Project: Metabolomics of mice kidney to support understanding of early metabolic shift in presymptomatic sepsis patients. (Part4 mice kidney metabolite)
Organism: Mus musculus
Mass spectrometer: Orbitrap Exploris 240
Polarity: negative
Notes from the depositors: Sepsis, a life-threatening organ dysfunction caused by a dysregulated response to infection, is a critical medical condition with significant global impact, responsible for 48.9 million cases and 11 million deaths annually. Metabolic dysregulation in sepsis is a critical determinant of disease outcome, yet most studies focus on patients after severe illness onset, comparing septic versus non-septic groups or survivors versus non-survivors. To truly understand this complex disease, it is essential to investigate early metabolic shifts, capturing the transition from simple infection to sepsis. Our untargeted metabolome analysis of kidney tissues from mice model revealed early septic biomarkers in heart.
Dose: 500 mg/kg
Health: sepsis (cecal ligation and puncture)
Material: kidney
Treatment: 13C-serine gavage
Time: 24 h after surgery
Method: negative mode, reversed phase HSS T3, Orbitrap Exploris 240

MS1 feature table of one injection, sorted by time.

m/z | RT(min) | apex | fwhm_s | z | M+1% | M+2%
384.072 | 1.47 | 6.5e4 | 2 | - | - | -
258.979 | 1.47 | 5.4e4 | 3 | - | - | -
246.110 | 1.47 | 5.2e4 | 3 | - | - | -
133.992 | 1.47 | 4.9e4 | 3 | - | - | -
220.083 | 1.48 | 3.0e5 | 3 | 1 | 11 | -
283.078 | 1.48 | 3.0e5 | 3 | 1 | 11 | -
259.986 | 1.48 | 2.8e5 | 3 | - | - | -
374.042 | 1.48 | 2.4e5 | 2 | - | - | -
388.058 | 1.48 | 2.4e5 | 2 | - | - | -
119.035 | 1.48 | 1.9e5 | 3 | - | - | -
284.047 | 1.48 | 1.8e5 | 3 | - | - | -
266.088 | 1.48 | 1.6e5 | 3 | 1 | 12 | -
249.958 | 1.48 | 1.4e5 | 3 | - | - | -
324.094 | 1.48 | 1.3e5 | 3 | - | - | -
267.994 | 1.48 | 1.2e5 | 3 | - | - | -
101.024 | 1.48 | 9.0e4 | 5 | - | - | -
241.926 | 1.48 | 7.6e4 | 3 | - | - | -
317.020 | 1.48 | 6.9e4 | 3 | - | - | -
300.990 | 1.48 | 5.4e4 | 3 | - | - | -
215.997 | 1.48 | 5.1e4 | 3 | - | - | -
365.005 | 1.49 | 4.4e4 | 4 | - | - | -
195.051 | 1.50 | 1.9e5 | 3 | - | - | -
187.019 | 1.50 | 1.1e5 | 3 | - | - | -
71.014 | 1.50 | 8.9e4 | 4 | - | - | -
263.038 | 1.50 | 8.8e4 | 3 | - | - | -
131.035 | 1.50 | 8.1e4 | 3 | - | - | -
296.917 | 1.51 | 3.1e5 | 3 | - | - | -
277.904 | 1.51 | 1.9e5 | 3 | - | - | -
178.880 | 1.51 | 1.5e5 | 4 | - | - | -
309.887 | 1.51 | 1.2e5 | 3 | - | - | -
271.915 | 1.51 | 1.2e5 | 3 | - | - | -
260.940 | 1.51 | 1.1e5 | 3 | - | - | -
183.879 | 1.51 | 1.1e5 | 3 | - | - | -
298.914 | 1.51 | 1.1e5 | 3 | - | - | -
311.884 | 1.51 | 1.0e5 | 3 | - | - | -
159.869 | 1.51 | 9.5e4 | 5 | - | - | -
219.009 | 1.51 | 7.9e4 | 3 | - | - | -
352.010 | 1.51 | 7.6e4 | 3 | - | - | -
185.876 | 1.51 | 7.3e4 | 3 | - | - | -
235.938 | 1.51 | 7.0e4 | 3 | - | - | -
180.879 | 1.51 | 5.3e4 | 5 | - | - | -
267.908 | 1.51 | 4.8e4 | 6 | - | - | -
197.808 | 1.52 | 3.3e5 | 4 | - | - | -
195.811 | 1.52 | 3.0e5 | 3 | - | - | -
116.929 | 1.52 | 2.1e5 | 6 | - | - | -
161.850 | 1.52 | 1.8e5 | 3 | - | - | -
163.847 | 1.52 | 1.6e5 | 3 | - | - | -
199.805 | 1.52 | 1.6e5 | 4 | - | - | -
183.848 | 1.52 | 1.5e5 | 4 | - | - | -
209.834 | 1.52 | 1.4e5 | 3 | - | - | -
228.846 | 1.52 | 1.3e5 | 3 | - | - | -
255.822 | 1.52 | 1.3e5 | 4 | - | - | -
221.843 | 1.52 | 1.2e5 | 4 | - | - | -
238.875 | 1.52 | 1.2e5 | 4 | - | - | -
257.819 | 1.52 | 1.2e5 | 4 | - | - | -
148.879 | 1.52 | 9.9e4 | 3 | - | - | -
230.843 | 1.52 | 9.9e4 | 3 | - | - | -
185.845 | 1.52 | 9.9e4 | 4 | - | - | -
218.817 | 1.52 | 9.5e4 | 4 | - | - | -
220.814 | 1.52 | 8.3e4 | 3 | - | - | -
187.873 | 1.52 | 8.0e4 | 4 | - | - | -
347.911 | 1.52 | 4.9e4 | 3 | - | - | -
297.955 | 1.53 | 2.4e5 | 2 | - | - | -
307.984 | 1.53 | 1.5e5 | 2 | - | - | -
271.105 | 1.53 | 6.7e4 | 4 | - | - | -
248.904 | 1.53 | 5.4e4 | 6 | - | - | -
129.936 | 1.55 | 3.0e5 | 3 | - | - | -
153.982 | 1.55 | 2.2e5 | 2 | - | - | -
233.930 | 1.55 | 1.7e5 | 5 | - | - | -
173.926 | 1.55 | 1.2e5 | 3 | - | - | -
144.923 | 1.55 | 1.0e5 | 3 | - | - | -
85.947 | 1.55 | 9.7e4 | 3 | - | - | -
274.985 | 1.55 | 8.0e4 | 3 | - | - | -
154.947 | 1.55 | 7.9e4 | 41 | - | - | -
229.987 | 1.55 | 7.4e4 | 3 | - | - | -
196.941 | 1.55 | 6.2e4 | 25 | - | - | -
119.908 | 1.55 | 5.5e4 | 6 | - | - | -
302.055 | 1.55 | 5.2e4 | 3 | - | - | -
115.921 | 1.55 | 5.0e4 | 6 | - | - | -
162.893 | 1.55 | 4.7e4 | 32 | - | - | -
99.926 | 1.55 | 4.4e4 | 3 | - | - | -
173.009 | 1.56 | 3.3e5 | 3 | - | - | -
189.088 | 1.56 | 2.9e5 | 4 | - | - | -
99.009 | 1.56 | 2.3e5 | 3 | - | - | -
274.105 | 1.56 | 1.9e5 | 2 | - | - | -
216.099 | 1.56 | 1.4e5 | 3 | - | - | -
191.020 | 1.56 | 1.4e5 | 3 | - | - | -
129.019 | 1.56 | 1.2e5 | 3 | - | - | -
111.009 | 1.56 | 8.9e4 | 4 | - | - | -
277.936 | 1.56 | 8.7e4 | 3 | - | - | -
142.999 | 1.56 | 7.5e4 | 4 | - | - | -
185.057 | 1.56 | 5.9e4 | 3 | - | - | -
337.039 | 1.56 | 5.8e4 | 3 | - | - | -
203.068 | 1.56 | 5.7e4 | 3 | - | - | -
315.915 | 1.56 | 5.5e4 | 2 | - | - | -
208.986 | 1.56 | 5.2e4 | 3 | - | - | -
317.882 | 1.57 | 1.3e5 | 3 | - | - | -
287.002 | 1.57 | 1.1e5 | 3 | - | - | -
254.015 | 1.57 | 7.9e4 | 3 | - | - | -
289.937 | 1.57 | 7.1e4 | 3 | - | - | -
325.913 | 1.57 | 7.1e4 | 3 | - | - | -
279.908 | 1.57 | 6.9e4 | 5 | - | - | -
355.009 | 1.57 | 5.0e4 | 3 | - | - | -
212.882 | 1.57 | 4.7e4 | 4 | - | - | -
315.885 | 1.58 | 1.9e5 | 3 | - | - | -
290.088 | 1.58 | 8.9e4 | 3 | - | - | -
166.018 | 1.59 | 2.0e5 | 4 | - | - | -
215.937 | 1.59 | 8.6e4 | 5 | - | - | -
221.902 | 1.60 | 2.3e5 | 4 | - | - | -
115.004 | 1.60 | 2.1e5 | 3 | - | - | -
257.879 | 1.60 | 1.5e5 | 4 | - | - | -
259.876 | 1.60 | 9.4e4 | 4 | - | - | -
222.911 | 1.60 | 7.0e4 | 3 | - | - | -
177.912 | 1.60 | 6.8e4 | 4 | - | - | -
125.018 | 1.62 | 8.7e4 | 3 | - | - | -
207.051 | 1.62 | 7.8e4 | 4 | - | - | -
187.861 | 1.62 | 7.5e4 | 8 | - | - | -
256.955 | 1.62 | 7.4e4 | 31 | - | - | -
228.081 | 1.62 | 5.4e4 | 3 | - | - | -
189.858 | 1.62 | 5.3e4 | 7 | - | - | -
238.858 | 1.62 | 5.2e4 | 6 | - | - | -
275.088 | 1.63 | 3.0e5 | 3 | 1 | 10 | -
257.819 | 1.63 | 1.4e5 | 15 | - | - | -
197.808 | 1.64 | 2.2e5 | 15 | - | - | -
219.845 | 1.64 | 2.1e5 | 16 | - | - | -
257.915 | 1.64 | 1.7e5 | 5 | - | - | -
195.811 | 1.64 | 1.6e5 | 15 | - | - | -
255.822 | 1.64 | 1.5e5 | 14 | - | - | -
221.842 | 1.64 | 1.4e5 | 15 | - | - | -
259.912 | 1.64 | 1.0e5 | 4 | - | - | -
221.939 | 1.64 | 4.5e4 | 4 | - | - | -
100.934 | 1.65 | 2.1e5 | 7 | - | - | -
116.929 | 1.65 | 2.0e5 | 12 | - | - | -
228.846 | 1.65 | 7.3e4 | 12 | - | - | -
283.856 | 1.65 | 6.2e4 | 11 | - | - | -
119.908 | 1.65 | 5.2e4 | 8 | - | - | -
187.874 | 1.66 | 1.4e5 | 12 | - | - | -
287.926 | 1.66 | 6.8e4 | 4 | - | - | -
226.900 | 1.66 | 5.0e4 | 12 | - | - | -
289.923 | 1.66 | 4.7e4 | 4 | - | - | -
511.793 | 1.68 | 8.3e4 | 13 | - | - | -
141.913 | 1.68 | 4.4e4 | 27 | - | - | -
102.934 | 1.69 | 6.9e4 | 13 | - | - | -
165.844 | 1.70 | 7.2e4 | 11 | - | - | -
270.911 | 1.71 | 7.4e4 | 4 | - | - | -
146.046 | 1.71 | 7.0e4 | 4 | - | - | -
91.912 | 1.73 | 6.5e4 | 12 | - | - | -
163.847 | 1.74 | 2.3e5 | 12 | - | - | -
161.850 | 1.74 | 2.2e5 | 12 | - | - | -
219.863 | 1.74 | 1.5e5 | 12 | - | - | -
163.941 | 1.74 | 1.5e5 | 13 | - | - | -
199.899 | 1.74 | 1.4e5 | 12 | - | - | -
123.902 | 1.74 | 1.3e5 | 21 | - | - | -
179.936 | 1.74 | 1.2e5 | 12 | - | - | -
238.875 | 1.74 | 1.2e5 | 12 | - | - | -
153.913 | 1.74 | 1.1e5 | 12 | - | - | -
189.871 | 1.74 | 1.1e5 | 12 | - | - | -
223.902 | 1.74 | 1.0e5 | 15 | - | - | -
293.885 | 1.74 | 1.0e5 | 12 | - | - | -
213.873 | 1.74 | 9.3e4 | 11 | - | - | -
123.878 | 1.74 | 8.5e4 | 12 | - | - | -
265.890 | 1.74 | 7.9e4 | 11 | - | - | -
143.884 | 1.74 | 7.8e4 | 11 | - | - | -
303.913 | 1.74 | 7.2e4 | 12 | - | - | -
275.919 | 1.74 | 6.8e4 | 13 | - | - | -
248.904 | 1.74 | 6.7e4 | 12 | - | - | -
145.881 | 1.74 | 5.8e4 | 11 | - | - | -
252.916 | 1.74 | 5.0e4 | 25 | - | - | -
169.907 | 1.74 | 4.9e4 | 12 | - | - | -
201.136 | 1.76 | 2.4e5 | 3 | - | - | -
336.859 | 1.76 | 1.1e5 | 13 | 1 | 9 | 44
265.851 | 1.76 | 4.9e4 | 14 | - | - | -
352.853 | 1.76 | 4.7e4 | 12 | - | - | -
238.858 | 1.76 | 4.7e4 | 13 | - | - | -
229.874 | 1.77 | 1.7e5 | 16 | - | - | -
170.871 | 1.77 | 1.3e5 | 30 | - | - | -
180.900 | 1.77 | 1.2e5 | 14 | - | - | -
239.903 | 1.77 | 1.0e5 | 18 | - | - | -
136.910 | 1.77 | 1.0e5 | 25 | - | - | -
134.988 | 1.77 | 8.6e4 | 42 | - | - | -
231.871 | 1.77 | 6.7e4 | 16 | - | - | -
344.866 | 1.77 | 5.8e4 | 10 | - | - | -
307.856 | 1.78 | 1.1e5 | 12 | - | - | -
230.115 | 1.78 | 8.9e4 | 4 | - | - | -
358.210 | 1.80 | 5.6e4 | 3 | - | - | -
254.982 | 1.81 | 2.7e5 | 4 | - | - | -
348.859 | 1.81 | 1.8e5 | 35 | - | - | -
175.942 | 1.81 | 4.8e4 | 8 | - | - | -
229.937 | 1.82 | 6.2e4 | 6 | - | - | -
270.010 | 1.83 | 3.2e5 | 3 | - | - | -
419.933 | 1.83 | 3.1e5 | 3 | 1 | 24 | -
400.055 | 1.83 | 3.0e5 | 3 | - | - | -
446.061 | 1.83 | 2.6e5 | 3 | - | - | -
250.965 | 1.83 | 2.4e5 | 3 | - | - | -
251.973 | 1.83 | 2.1e5 | 3 | - | - | -
330.072 | 1.83 | 1.5e5 | 3 | - | - | -
349.119 | 1.83 | 1.1e5 | 3 | - | - | -
126.881 | 1.83 | 1.1e5 | 15 | - | - | -
241.945 | 1.83 | 9.9e4 | 3 | - | - | -
373.927 | 1.83 | 9.4e4 | 3 | - | - | -
